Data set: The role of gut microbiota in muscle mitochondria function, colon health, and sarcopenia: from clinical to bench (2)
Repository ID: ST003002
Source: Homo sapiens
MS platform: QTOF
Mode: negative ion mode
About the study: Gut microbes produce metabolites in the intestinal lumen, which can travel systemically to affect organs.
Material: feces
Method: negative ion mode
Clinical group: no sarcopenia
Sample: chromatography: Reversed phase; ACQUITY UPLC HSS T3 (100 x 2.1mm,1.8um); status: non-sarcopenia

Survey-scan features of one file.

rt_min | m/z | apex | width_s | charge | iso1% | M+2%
9.64 | 138.019 | 3.1e2 | 6 | - | - | -
9.67 | 255.791 | 3.4e2 | 11 | - | - | -
9.67 | 174.967 | 3.3e2 | 20 | - | - | -
9.68 | 227.201 | 6.4e2 | 5 | - | - | -
9.70 | 321.242 | 9.8e2 | 3 | - | - | -
9.70 | 249.963 | 3.2e2 | 13 | - | - | -
9.71 | 236.816 | 4.4e2 | 4 | - | - | -
9.73 | 560.191 | 8.1e2 | 4 | - | - | -
9.74 | 515.207 | 6.5e2 | 5 | - | - | -
9.75 | 473.219 | 1.2e3 | 3 | - | - | -
9.75 | 773.566 | 1.1e3 | 3 | 1 | 52 | -
9.75 | 463.181 | 6.8e2 | 3 | - | - | -
9.75 | 138.890 | 4.2e2 | 5 | - | - | -
9.75 | 973.416 | 7.1e2 | 2 | 1 | 79 | -
9.75 | 433.247 | 6.9e2 | 5 | - | - | -
9.75 | 97.931 | 6.0e2 | 167 | - | - | -
9.75 | 162.913 | 4.4e2 | 2 | - | - | -
9.75 | 426.250 | 3.5e2 | 2 | - | - | -
9.76 | 212.910 | 5.6e2 | 19 | - | - | -
9.77 | 457.292 | 4.9e2 | 7 | - | - | -
9.79 | 213.186 | 2.9e2 | 3 | - | - | -
9.81 | 347.279 | 6.2e2 | 3 | - | - | -
9.81 | 141.016 | 4.7e2 | 24 | - | - | -
9.82 | 59.015 | 5.8e2 | 17 | - | - | -
9.82 | 786.838 | 2.9e2 | 4 | - | - | -
9.83 | 480.307 | 7.9e2 | 5 | - | - | -
9.84 | 381.261 | 1.1e3 | 5 | 1 | 28 | -
9.84 | 439.176 | 4.1e2 | 3 | - | - | -
9.84 | 399.183 | 4.1e2 | 2 | - | - | -
9.85 | 357.216 | 8.8e2 | 4 | - | - | -
9.85 | 621.505 | 7.0e2 | 3 | - | - | -
9.85 | 114.991 | 2.3e2 | 5 | - | - | -
9.86 | 435.232 | 4.8e2 | 4 | - | - | -
9.86 | 235.820 | 2.7e2 | 4 | - | - | -
9.87 | 248.901 | 3.5e2 | 5 | - | - | -
9.89 | 225.185 | 4.2e2 | 4 | - | - | -
9.91 | 455.277 | 4.3e2 | 3 | - | - | -
9.93 | 458.250 | 6.0e2 | 3 | - | - | -
9.93 | 747.553 | 5.8e2 | 3 | 1 | 73 | -
9.93 | 358.250 | 3.7e2 | 2 | - | - | -
